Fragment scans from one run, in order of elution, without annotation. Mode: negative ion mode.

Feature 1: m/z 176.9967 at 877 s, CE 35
mz,intensity
96.9589,100
97.0395,2

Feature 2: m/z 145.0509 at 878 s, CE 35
mz,intensity
54.8983,6
57.0619,6
63.0086,5
77.0133,6
116.1231,6
118.0401,100
145.0511,38

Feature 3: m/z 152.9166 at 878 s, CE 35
mz,intensity
152.9166,100

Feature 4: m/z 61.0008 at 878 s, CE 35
mz,intensity
60.9919,100

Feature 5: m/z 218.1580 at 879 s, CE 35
mz,intensity
96.9589,13
97.9582,3
98.9547,9
98.9630,1
136.9391,27
137.9398,100
138.9363,60
155.9505,2
156.9469,1

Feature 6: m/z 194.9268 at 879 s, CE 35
mz,intensity
96.9588,100
194.9271,1

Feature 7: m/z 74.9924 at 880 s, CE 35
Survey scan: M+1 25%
mz,intensity
59.9660,1
74.9925,100

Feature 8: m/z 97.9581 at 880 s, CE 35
mz,intensity
80.9555,4
80.9603,1
81.9519,2
97.9583,100

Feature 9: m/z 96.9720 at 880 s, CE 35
mz,intensity
79.9561,100

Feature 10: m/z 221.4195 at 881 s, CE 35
mz,intensity
66.0179,4
66.0406,4
69.0487,5
69.1008,5
96.9588,5
98.9545,14
100.9588,6
136.9389,10
138.9364,100
139.9357,13
140.9323,76
140.9399,15

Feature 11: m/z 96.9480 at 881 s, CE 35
mz,intensity
79.9561,100

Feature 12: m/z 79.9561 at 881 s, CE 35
mz,intensity
79.9561,100

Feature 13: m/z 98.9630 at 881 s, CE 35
mz,intensity
81.9519,24
98.9628,100

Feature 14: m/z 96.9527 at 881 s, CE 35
mz,intensity
79.9561,100

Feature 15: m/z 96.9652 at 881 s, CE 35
mz,intensity
79.9561,100

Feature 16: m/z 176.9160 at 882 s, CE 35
mz,intensity
96.9588,100
97.0394,2
176.9161,4

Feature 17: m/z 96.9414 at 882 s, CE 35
mz,intensity
79.9561,100

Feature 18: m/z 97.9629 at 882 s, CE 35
mz,intensity
80.9555,27
81.9519,11
97.9628,100

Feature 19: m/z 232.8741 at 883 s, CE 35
mz,intensity
96.9589,37
152.9166,100
170.9274,10
232.8740,52

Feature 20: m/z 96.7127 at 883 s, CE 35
mz,intensity
79.9561,100

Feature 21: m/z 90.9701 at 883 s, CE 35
mz,intensity
50.0024,13
59.9660,2
64.0180,2
65.0133,1
74.9895,16
75.9609,2
77.0819,1
90.9701,100

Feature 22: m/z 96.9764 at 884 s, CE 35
mz,intensity
79.9561,100

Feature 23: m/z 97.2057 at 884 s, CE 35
mz,intensity
79.9561,100

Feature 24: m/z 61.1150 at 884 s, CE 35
mz,intensity
60.9919,100

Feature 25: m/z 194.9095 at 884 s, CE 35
mz,intensity
96.9589,100

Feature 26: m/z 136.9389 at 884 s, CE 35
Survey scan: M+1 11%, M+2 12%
mz,intensity
136.9390,100

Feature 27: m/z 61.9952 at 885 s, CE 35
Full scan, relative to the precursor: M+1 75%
mz,intensity
61.9871,100
61.9951,29

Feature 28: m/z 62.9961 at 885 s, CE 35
mz,intensity
61.8899,1
62.9961,100

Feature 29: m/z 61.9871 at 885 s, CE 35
mz,intensity
61.9871,100
61.9951,32

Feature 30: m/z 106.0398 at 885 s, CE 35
mz,intensity
50.9315,1
64.0180,10
65.0133,17
106.0399,100

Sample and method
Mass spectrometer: Q Exactive
Method: HILIC negative mode DDA
Run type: pooled QC
Sample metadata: chromatography: HILIC; SeQuant ZIC- pHILIC (150 x 2.1mm,5um); material: Marine particulate matter
Study: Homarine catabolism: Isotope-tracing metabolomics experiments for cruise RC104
